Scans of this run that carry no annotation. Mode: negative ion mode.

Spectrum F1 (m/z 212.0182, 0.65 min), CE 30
156.0116:23 148.1122:100 146.0965:45 141.0005:30 136.0427:21 92.0493:27

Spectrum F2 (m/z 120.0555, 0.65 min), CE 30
120.0555:100 120.0192:11 119.9232:12 119.0481:9

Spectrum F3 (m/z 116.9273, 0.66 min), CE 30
116.9272:100 99.9246:24 90.0087:1

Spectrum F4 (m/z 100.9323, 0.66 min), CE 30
100.9324:100 73.8883:2

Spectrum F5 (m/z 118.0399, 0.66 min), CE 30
118.0393:100 100.9247:90 91.0290:64

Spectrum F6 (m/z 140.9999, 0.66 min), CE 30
119.9104:100 73.6153:97

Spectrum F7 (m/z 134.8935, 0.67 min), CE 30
134.8935:100 100.5474:1 71.9251:1

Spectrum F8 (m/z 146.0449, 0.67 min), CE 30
128.9199:21 107.0923:22 102.0546:100

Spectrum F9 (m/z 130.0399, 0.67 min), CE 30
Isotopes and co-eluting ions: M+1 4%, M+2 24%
130.0397:100 106.7466:13 101.2646:13 89.0129:27

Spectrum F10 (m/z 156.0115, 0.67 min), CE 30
156.0115:100 129.0448:3 92.0493:40 79.9800:2

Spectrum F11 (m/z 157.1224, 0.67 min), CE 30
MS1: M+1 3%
157.1224:100 130.0396:6 116.0241:2 114.9331:2 113.9251:38 98.9379:14 93.0527:2 91.0289:2

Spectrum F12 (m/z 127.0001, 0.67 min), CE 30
86.2522:100 78.3076:85 77.2364:94 77.0406:81

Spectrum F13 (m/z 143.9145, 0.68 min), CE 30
143.9147:13 99.9246:100

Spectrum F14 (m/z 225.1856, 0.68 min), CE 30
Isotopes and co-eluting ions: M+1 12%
225.1857:100 207.1746:1

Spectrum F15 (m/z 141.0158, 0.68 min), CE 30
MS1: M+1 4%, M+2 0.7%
141.0193:100 135.2039:16

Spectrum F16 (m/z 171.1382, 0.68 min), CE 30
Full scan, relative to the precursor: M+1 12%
171.1382:100 144.0557:3 144.0192:7 131.0101:1 127.1119:3 127.0748:2 115.9201:1 99.9245:13 96.0978:1

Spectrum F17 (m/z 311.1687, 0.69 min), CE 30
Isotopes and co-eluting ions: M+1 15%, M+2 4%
311.1687:100 183.0114:4

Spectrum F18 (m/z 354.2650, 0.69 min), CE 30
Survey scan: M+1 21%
292.3247:86 260.1822:82 220.8302:100 181.8429:83 72.9297:82 72.9114:86

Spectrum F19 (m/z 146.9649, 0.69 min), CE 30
134.3188:96 119.9723:100

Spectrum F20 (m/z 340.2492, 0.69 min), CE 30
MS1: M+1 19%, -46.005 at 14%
304.2448:17 290.3907:13 213.7220:28 213.6967:100 191.1995:12 154.5156:13 129.7962:12 125.9302:13 119.7936:12

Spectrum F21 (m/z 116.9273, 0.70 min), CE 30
116.9272:100 99.9246:24

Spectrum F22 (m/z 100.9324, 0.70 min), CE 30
100.9666:3 100.9324:100 100.9247:20 99.9245:78

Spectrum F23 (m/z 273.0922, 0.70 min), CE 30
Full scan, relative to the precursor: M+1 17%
273.0923:83 93.0333:100

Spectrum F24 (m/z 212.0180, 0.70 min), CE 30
156.0117:19 148.1121:100 146.0964:41 141.0005:28 136.0428:21 134.0270:5 92.0493:29

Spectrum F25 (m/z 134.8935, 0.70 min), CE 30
134.8935:100 99.9242:1 81.6097:1

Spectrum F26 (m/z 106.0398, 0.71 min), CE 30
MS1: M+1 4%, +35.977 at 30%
106.0398:100 73.0374:3

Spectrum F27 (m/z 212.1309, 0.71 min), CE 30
156.0114:20 148.1121:100 146.0965:42 141.0004:30 136.0427:24 134.0270:5 92.0493:25

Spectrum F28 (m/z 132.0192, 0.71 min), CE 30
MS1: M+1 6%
91.0288:86 88.0392:79 79.8986:67 77.0134:100

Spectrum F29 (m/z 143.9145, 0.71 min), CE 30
143.9146:9 99.9246:100

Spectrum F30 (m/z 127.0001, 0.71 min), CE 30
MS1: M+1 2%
86.6650:85 76.2594:100 74.0169:90

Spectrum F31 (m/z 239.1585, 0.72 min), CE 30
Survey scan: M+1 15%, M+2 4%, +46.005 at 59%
239.1587:100 223.0280:1 125.9085:1 121.1018:1 116.9716:1 116.9271:1 92.9268:1 87.9384:1 83.0284:1

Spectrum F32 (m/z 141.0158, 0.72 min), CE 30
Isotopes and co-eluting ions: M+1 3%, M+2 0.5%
141.0189:100 75.5708:46 75.0032:42 74.2934:44

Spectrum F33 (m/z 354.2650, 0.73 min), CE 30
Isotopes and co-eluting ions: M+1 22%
164.1678:5 115.9196:25 114.8497:5 99.9246:100

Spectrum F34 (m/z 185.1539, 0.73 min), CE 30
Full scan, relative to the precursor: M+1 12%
185.1540:100 185.1221:1 185.1150:2 185.0965:1 185.0459:2

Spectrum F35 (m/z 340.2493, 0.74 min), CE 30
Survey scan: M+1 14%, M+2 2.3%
340.2503:100 219.4886:73 219.4684:74 71.1874:54

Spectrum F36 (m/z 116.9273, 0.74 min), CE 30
116.9272:100 99.9246:23

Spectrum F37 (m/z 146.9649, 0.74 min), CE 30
138.4875:99 130.6147:87 114.4021:96 107.5834:94 76.4779:100

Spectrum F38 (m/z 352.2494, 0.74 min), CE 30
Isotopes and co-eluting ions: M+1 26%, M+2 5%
235.7982:79 221.3539:72 220.7987:100 99.0890:78 92.3394:71 86.5896:70

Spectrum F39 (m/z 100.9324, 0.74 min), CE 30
100.9323:100 71.0700:2

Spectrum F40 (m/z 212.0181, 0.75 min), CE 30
156.0116:21 148.1122:100 146.0965:43 141.0004:28 136.0426:23 92.0494:25

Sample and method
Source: Homo sapiens
Mass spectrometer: Thermo Q Exactive HF hybrid Orbitrap
Study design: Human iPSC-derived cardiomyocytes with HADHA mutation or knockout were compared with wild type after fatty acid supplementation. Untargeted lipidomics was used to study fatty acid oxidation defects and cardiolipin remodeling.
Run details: material: iPSC-derived cardiomyocytes; treatment: fatty acid supplementation; genotype: HADHA mutant; mass range: lowmz; time: 12 days; method: reversed phase C18, negative mode
Title: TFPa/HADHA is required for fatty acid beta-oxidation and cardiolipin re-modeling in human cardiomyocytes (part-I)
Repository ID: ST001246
